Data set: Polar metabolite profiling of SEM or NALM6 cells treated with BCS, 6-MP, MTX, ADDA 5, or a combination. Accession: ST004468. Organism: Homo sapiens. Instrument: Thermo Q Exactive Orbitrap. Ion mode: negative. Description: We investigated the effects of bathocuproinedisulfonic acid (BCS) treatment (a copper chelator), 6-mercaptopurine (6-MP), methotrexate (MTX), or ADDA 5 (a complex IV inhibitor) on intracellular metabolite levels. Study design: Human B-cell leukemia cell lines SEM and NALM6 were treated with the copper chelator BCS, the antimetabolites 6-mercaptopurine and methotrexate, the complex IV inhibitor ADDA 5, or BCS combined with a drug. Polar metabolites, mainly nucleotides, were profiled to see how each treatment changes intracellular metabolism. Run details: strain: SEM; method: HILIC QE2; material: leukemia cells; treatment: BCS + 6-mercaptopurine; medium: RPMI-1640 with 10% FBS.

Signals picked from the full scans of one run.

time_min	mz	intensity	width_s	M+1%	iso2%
9.50	255.063	5.8e5	9	7	-
9.50	374.032	4.6e5	6	-	-
9.50	153.021	4.4e5	12	-	-
9.50	259.046	4.2e5	23	-	-
9.50	337.080	4.1e5	4	-	-
9.50	259.985	3.5e5	4	-	-
9.50	496.096	2.4e5	15	13	-
9.50	460.080	2.3e5	7	-	-
9.50	318.048	2.0e5	4	-	-
9.52	367.069	6.2e5	6	-	-
9.52	291.072	5.7e5	9	-	-
9.52	369.057	5.6e5	19	-	-
9.52	461.074	5.5e5	10	-	-
9.52	254.991	5.4e5	8	-	-
9.52	141.021	4.9e5	25	-	-
9.52	146.019	4.8e5	28	-	-
9.52	211.002	4.7e5	10	-	-
9.52	489.069	4.0e5	18	-	-
9.52	390.049	3.8e5	22	-	-
9.52	392.064	3.7e5	12	-	-
9.52	477.070	3.6e5	12	-	-
9.52	468.100	3.5e5	10	9	-
9.52	232.047	2.6e5	11	-	-
9.52	361.023	2.0e5	11	-	-
9.52	229.047	2.0e5	12	-	-
9.52	309.046	1.8e5	4	-	-
9.55	185.988	4.4e5	12	-	-
9.55	128.008	4.3e5	10	-	-
9.55	171.031	3.9e5	15	-	-
9.55	338.073	3.4e5	12	10	-
9.55	206.031	3.2e5	32	-	-
9.55	389.084	3.0e5	12	-	-
9.55	242.177	2.2e5	4	-	-
9.55	534.960	2.1e5	13	-	-
9.55	375.019	2.0e5	4	-	-
9.55	465.071	1.9e5	7	-	-
9.57	389.034	2.8e5	18	-	-
9.57	322.078	2.1e5	35	-	-
9.57	381.981	2.7e6	21	16	8
9.57	393.048	2.7e6	12	11	6
9.57	247.046	1.5e6	19	14	-
9.57	321.047	1.5e6	29	14	-
9.57	292.068	1.3e6	19	-	-
9.57	278.060	8.7e5	13	-	-
9.57	219.052	6.3e5	12	-	-
9.57	262.057	4.3e5	15	-	-
9.57	324.066	3.4e5	25	-	-
9.57	528.023	3.3e5	12	20	-
9.57	505.065	3.1e5	9	-	-
9.57	535.027	2.7e5	28	53	-
9.57	140.037	2.5e5	18	-	-
9.57	390.998	2.3e5	11	-	-
9.57	437.033	2.0e5	12	-	-
9.57	495.080	2.0e5	6	-	-
9.57	462.078	1.9e5	9	-	-
9.57	278.052	1.7e5	9	-	-
9.60	392.053	5.8e5	13	-	-
9.60	249.062	4.7e5	15	-	-
9.60	319.079	4.5e5	19	-	-
9.60	327.034	4.0e5	11	10	-
9.60	295.067	2.3e5	16	-	-
9.60	123.010	2.3e5	12	-	-
9.60	507.080	2.2e5	16	-	-
9.60	229.036	2.1e5	4	-	-
9.60	259.057	1.8e5	7	-	-
9.61	573.032	1.1e6	16	-	-
9.61	317.032	3.1e5	13	9	-
9.62	293.051	4.9e5	25	-	-
9.62	88.004	3.8e5	47	-	-
9.62	168.014	3.7e5	23	-	-
9.62	208.047	2.9e5	10	-	-
9.62	118.016	2.9e5	16	-	-
9.62	319.048	2.0e5	28	-	-
9.62	122.026	1.8e5	10	-	-
9.62	568.130	1.7e5	13	-	-
9.64	323.062	2.2e6	26	-	-
9.64	80.965	7.6e5	218	-	-
9.64	344.060	4.9e5	13	-	-
9.64	287.041	4.7e5	10	29	-
9.64	353.009	3.6e5	15	-	-
9.64	337.042	3.3e5	17	-	-
9.64	166.056	2.4e5	9	-	-
9.64	131.025	2.3e5	15	-	-
9.64	410.103	2.2e5	34	-	-
9.64	251.041	2.2e5	18	-	-
9.67	152.061	1.7e6	10	-	-
9.67	168.029	1.1e6	10	-	-
9.67	74.025	7.3e5	15	-	-
9.67	175.042	5.0e5	10	-	-
9.67	154.016	4.8e5	31	-	-
9.67	398.003	4.0e5	16	-	-
9.67	147.044	3.9e5	7	-	-
9.67	315.081	3.1e5	7	23	-
9.67	329.112	2.8e5	8	-	-
9.67	358.091	2.1e5	13	-	-
9.67	136.035	2.1e5	6	-	-
9.67	419.068	2.0e5	4	-	-
9.67	333.047	1.7e5	15	-	-
9.69	321.083	2.0e5	31	-	-
9.69	214.049	1.1e6	12	-	-
9.69	104.036	8.3e5	13	-	-
9.69	589.027	7.5e5	10	18	4
9.69	550.118	6.3e5	13	19	5
9.69	146.052	5.5e5	10	-	-
9.69	405.068	4.1e5	24	25	22
9.69	146.094	4.1e5	10	-	-
9.69	374.085	2.9e5	25	-	-
9.69	756.101	2.5e5	6	-	-
9.69	291.008	2.2e5	8	-	-
9.69	311.015	2.2e5	11	10	-
9.69	108.044	1.8e5	13	-	-
9.69	142.016	1.7e5	20	-	-
9.69	175.001	1.6e5	9	-	-
9.71	276.073	3.4e5	19	-	-
9.72	396.999	2.1e6	15	-	-
9.72	169.993	1.3e6	28	-	-
9.72	534.123	6.8e5	15	-	-
9.72	262.018	5.4e5	13	17	-
9.72	408.060	3.4e5	16	-	-
9.72	580.065	3.4e5	7	-	-
9.72	258.985	3.0e5	6	-	-
9.72	574.035	2.7e5	18	14	-
9.74	175.019	1.4e6	15	-	-
9.74	366.068	1.0e6	18	17	-
9.74	310.022	6.0e5	13	19	-
9.74	197.008	1.9e5	10	-	-
9.74	95.962	1.8e5	18	-	-
9.77	294.083	8.8e5	17	-	-
9.77	122.987	3.3e5	18	-	-
9.77	134.049	2.8e5	22	-	-
9.77	152.013	2.0e5	10	-	-
9.77	259.977	1.7e5	7	-	-
9.79	244.059	1.2e6	15	-	-
9.79	168.044	7.0e5	19	-	-
9.79	130.052	2.9e5	12	-	-
9.79	216.052	2.2e5	12	-	-
9.79	248.042	1.7e5	20	-	-
9.82	181.063	2.7e5	20	-	-
9.82	190.073	2.3e5	16	-	-
9.82	300.049	2.1e5	9	-	-
9.82	218.068	2.0e5	7	-	-
9.84	351.057	2.3e6	3	-	-
9.84	175.033	2.2e6	4	-	-
9.84	175.018	2.2e6	13	-	-
9.84	427.054	1.7e6	3	17	-
9.84	138.987	8.4e5	6	-	-
9.84	152.990	7.8e5	51	-	-
9.84	175.038	6.7e5	4	-	-
9.84	364.991	5.2e5	4	28	-
9.84	381.048	4.8e5	3	-	-
9.84	88.988	4.8e5	42	-	-
9.84	229.987	4.3e5	3	-	-
9.84	570.997	4.3e5	5	-	-
9.84	408.060	4.0e5	3	-	-
9.84	263.041	3.8e5	30	-	-
9.84	276.987	3.5e5	3	-	-
9.84	426.058	3.2e5	3	-	-
9.84	98.025	2.9e5	189	-	-
9.84	144.032	2.8e5	34	-	-
9.84	110.992	2.5e5	45	-	-
9.84	121.042	2.1e5	22	-	-
9.84	201.052	2.1e5	15	-	-
9.84	138.003	1.9e5	6	-	-
9.84	183.063	1.8e5	13	-	-
9.84	181.992	1.7e5	15	-	-
9.84	278.999	1.7e5	13	-	-
9.84	244.046	1.7e5	8	-	-
9.86	132.032	1.8e6	12	-	-
9.86	137.042	1.4e6	12	-	-
9.86	118.052	7.6e5	10	-	-
9.86	686.125	4.8e5	12	28	15
9.86	160.026	2.6e5	29	-	-
9.86	153.068	1.9e5	15	-	-
9.88	320.063	1.9e6	44	15	-
9.89	339.960	1.6e6	18	18	10
9.89	335.062	8.6e5	16	15	-
9.89	569.013	2.2e5	12	14	-
9.89	363.057	2.0e5	16	-	-
9.89	248.969	1.9e5	13	-	-
9.89	140.967	1.8e5	12	-	-
9.91	525.037	3.2e5	13	-	-
9.91	124.000	1.6e6	10	-	-
9.91	89.024	1.5e6	29	-	-
9.91	327.047	4.8e5	14	-	-
9.91	174.965	4.8e5	6	-	-
9.91	558.066	3.0e5	12	18	-
9.91	251.024	2.7e5	12	-	-
9.91	150.045	2.5e5	13	-	-
9.91	151.995	2.1e5	34	-	-
9.91	286.050	2.0e5	11	-	-
9.91	171.140	1.9e5	28	-	-
9.91	172.026	1.7e5	35	-	-
9.91	122.026	1.7e5	26	-	-
9.93	347.039	2.2e6	9	11	-
9.93	566.980	4.9e5	9	-	-
9.93	308.981	3.1e5	3	-	-
9.93	570.999	2.9e5	4	-	-
9.94	114.021	4.9e5	18	-	-
9.94	197.058	3.6e5	15	-	-
9.94	151.052	3.1e5	25	-	-
